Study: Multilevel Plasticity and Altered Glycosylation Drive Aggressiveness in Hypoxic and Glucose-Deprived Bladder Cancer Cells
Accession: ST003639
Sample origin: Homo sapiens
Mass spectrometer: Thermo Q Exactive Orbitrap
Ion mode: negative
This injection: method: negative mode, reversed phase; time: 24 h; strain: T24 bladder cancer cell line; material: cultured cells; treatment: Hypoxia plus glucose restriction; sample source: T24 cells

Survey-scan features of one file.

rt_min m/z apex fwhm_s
17.73 190.9131 8.8e4 30
17.73 78.9580 5.7e4 13
17.75 150.9715 1.7e5 34
17.75 174.9425 1.5e5 33
17.75 214.8619 8.8e4 29
17.75 150.9886 8.3e4 30
17.75 174.9633 7.5e4 8
17.75 224.8899 6.6e4 7
17.75 174.8650 5.6e4 5
17.77 178.9898 4.8e5 28
17.77 148.9838 7.0e4 15
17.77 118.9654 6.8e4 52
17.77 324.8798 6.4e4 8
17.77 295.8942 6.0e4 11
17.79 305.9105 7.0e4 38
17.82 151.0320 6.0e4 8
17.82 175.0177 5.3e4 7
17.84 178.9116 8.6e4 5
17.84 243.9039 5.5e4 9
17.86 100.9525 6.6e4 33
17.86 122.0321 5.7e4 28
